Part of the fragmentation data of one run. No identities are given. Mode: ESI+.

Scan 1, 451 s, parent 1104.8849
165.0893   0.032 / 183.1023   0.199 / 369.3500   1.000 / 370.3546   0.045 / 537.3890   0.022 / 551.4422   0.486 / 554.4541   0.058 / 568.4709   0.546 / 661.5591   0.023 / 679.5285   0.021 / 696.5834   0.042 / 714.5802   0.095 / 1051.7009   0.030 / 1069.7722   0.029 / 1087.7155   0.047 / 1104.8805   0.428

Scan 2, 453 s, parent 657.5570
135.1145   0.074 / 161.1296   0.044 / 162.1367   0.036 / 205.2005   0.031 / 219.2161   0.032 / 243.2148   0.078 / 246.2274   0.033 / 259.2477   0.046 / 273.2532   0.035 / 282.2784   0.048 / 310.0399   0.038 / 327.0462   0.103 / 369.3517   1.000 / 370.3482   0.068 / 371.4300   0.027 / 576.6273   0.034 / 592.3723   0.182 / 592.3979   0.069 / 639.6120   0.198 / 640.4218   0.036 / 640.5433   0.090 / 657.5513   0.747

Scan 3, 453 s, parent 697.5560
149.1292   0.034 / 161.1319   0.031 / 162.1385   0.039 / 189.1683   0.060 / 203.1788   0.044 / 243.2110   0.039 / 293.2073   0.053 / 293.2145   0.032 / 296.2177   0.043 / 311.1782   0.148 / 367.3339   0.113 / 368.3375   0.183 / 369.3504   1.000 / 370.3513   0.597 / 383.3298   0.706 / 384.3336   0.820 / 386.3430   0.037 / 422.2877   0.051 / 549.4861   0.087 / 550.4948   0.318 / 578.5215   0.045 / 582.5632   0.060 / 637.5214   0.031 / 644.5314   0.063 / 644.5519   0.047 / 662.4993   0.032 / 662.5519   0.212 / 662.5845   0.229 / 679.5246   0.032 / 679.5554   0.118 / 679.5687   0.032 / 679.6129   0.032 / 680.5255   0.121 / 680.5509   0.192 / 680.5831   0.032 / 695.3993   0.065

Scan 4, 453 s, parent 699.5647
147.1167   0.059 / 149.1355   0.059 / 151.1141   0.105 / 161.1356   0.092 / 273.2480   0.101 / 279.2330   0.061 / 317.2144   0.087 / 331.1860   0.299 / 367.3313   0.300 / 368.3403   0.355 / 369.3435   0.768 / 369.3623   0.399 / 370.3265   0.070 / 370.3540   1.000 / 371.3661   0.070 / 381.3545   0.202 / 382.3238   0.202 / 383.3203   0.143 / 383.3439   0.191 / 383.3661   0.262 / 384.3233   0.143 / 384.3466   0.143 / 385.3415   0.072 / 386.3437   0.120 / 397.3513   0.145 / 397.3747   0.073 / 426.3039   0.075 / 576.4748   0.117 / 597.4766   0.282 / 646.5151   0.186 / 663.5532   0.125 / 664.5387   0.302 / 664.5570   0.188 / 664.5843   0.094 / 681.5146   0.095 / 682.5969   0.270

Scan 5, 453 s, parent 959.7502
165.0909   0.066 / 166.0944   0.025 / 175.1415   0.026 / 183.1009   0.200 / 184.1059   0.056 / 219.1728   0.036 / 279.1611   0.030 / 369.3505   1.000 / 370.3552   0.718 / 549.4799   0.045 / 551.4427   0.230 / 551.5093   0.024 / 552.4466   0.269 / 568.4677   0.254 / 569.4778   0.526 / 574.4962   0.025 / 575.4940   0.160 / 576.5049   0.256 / 578.5302   0.025 / 579.5303   0.044 / 623.4246   0.026 / 659.4623   0.027 / 686.4551   0.034 / 741.5416   0.032 / 766.5891   0.029 / 824.5782   0.045 / 888.6613   0.031 / 906.6775   0.215 / 906.7247   0.031 / 924.6700   0.099 / 924.7039   0.288 / 924.7596   0.031 / 941.7215   0.100 / 942.6670   0.032 / 942.7175   0.233 / 956.5887   0.060

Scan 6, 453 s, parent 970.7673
293.2089   0.044 / 339.2857   0.061 / 369.3496   0.142 / 493.3869   0.047 / 513.3478   0.056 / 573.4849   0.062 / 575.5065   0.137 / 577.5104   0.074 / 589.4834   0.034 / 599.5007   0.169 / 601.5119   0.096 / 605.4760   0.035 / 615.4936   0.090 / 633.5205   0.036 / 635.4598   0.065 / 637.4377   0.048 / 641.4739   0.036 / 641.5117   0.042 / 653.4705   0.081 / 655.4813   0.057 / 661.4729   0.058 / 679.4872   0.123 / 697.4254   0.044 / 777.5928   0.059 / 795.6229   0.060 / 807.6466   0.060 / 817.6261   0.047 / 835.6455   0.048 / 859.6779   0.048 / 899.6925   0.166 / 899.7274   0.067 / 917.7104   1.000 / 934.7064   0.051 / 935.7236   0.794 / 952.7493   0.095 / 953.6881   0.086

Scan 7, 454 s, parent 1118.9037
165.0910   0.027 / 183.1014   0.179 / 369.3498   1.000 / 551.4423   0.436 / 568.4683   0.496 / 1118.9011   0.891

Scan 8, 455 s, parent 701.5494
315.1926   0.026 / 319.2282   0.024 / 333.2065   0.056 / 369.3503   0.349 / 370.3488   0.017 / 383.3302   0.823 / 683.5369   0.054 / 701.5421   1.000

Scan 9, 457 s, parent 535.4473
105.0676   0.061 / 163.1464   0.077 / 207.2090   0.129 / 256.9599   0.192 / 264.2665   0.195 / 265.2873   0.146 / 369.3474   1.000 / 518.3972   0.546

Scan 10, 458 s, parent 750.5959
88.1136   0.897 / 161.1319   0.045 / 184.0726   0.061 / 347.1819   0.089 / 365.1971   0.074 / 369.3511   1.000 / 381.3486   0.104 / 383.3685   0.147 / 439.1993   0.048 / 477.3193   0.062 / 495.2598   0.100 / 551.3223   0.093 / 575.4952   0.086 / 607.3832   0.042 / 715.5334   0.175 / 733.5396   0.118 / 733.5754   0.042

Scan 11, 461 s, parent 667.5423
95.0848   0.020 / 109.1025   0.011 / 135.1145   0.016 / 147.1154   0.029 / 149.1346   0.024 / 151.1507   0.012 / 161.1332   0.016 / 175.1484   0.019 / 177.1607   0.014 / 179.1796   0.011 / 189.1629   0.017 / 191.1798   0.012 / 203.1761   0.027 / 215.1757   0.024 / 229.1982   0.025 / 233.2276   0.013 / 257.2313   0.013 / 259.2419   0.031 / 273.2514   0.028 / 299.1997   0.066 / 313.2900   0.018 / 367.3502   0.012 / 369.3489   0.537 / 371.3849   0.012 / 611.3866   0.045 / 649.6404   0.082 / 667.5389   1.000

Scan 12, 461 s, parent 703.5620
135.1186   0.015 / 147.1166   0.024 / 161.1323   0.032 / 175.1463   0.024 / 184.0724   0.052 / 215.1841   0.015 / 243.2086   0.017 / 281.1894   0.020 / 287.2730   0.019 / 299.1990   0.026 / 317.2111   0.107 / 335.2218   0.093 / 369.3499   0.750 / 370.3503   0.054 / 371.3588   0.018 / 383.3251   0.020 / 384.3343   0.035 / 385.3419   0.059 / 667.5405   0.020 / 685.5487   0.091 / 686.5559   0.040 / 703.5587   1.000

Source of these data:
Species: Rattus norvegicus
Material: plasma
Method: reversed phase LC-QTOF
Time: 52 weeks of diet
Genotype: low capacity runner
Treatment: ad libitum feeding
Feeding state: Fast
Study: Metabolomics Workbench ST000758 - GNPS - Effects of caloric restriction in HCR/LCR rats
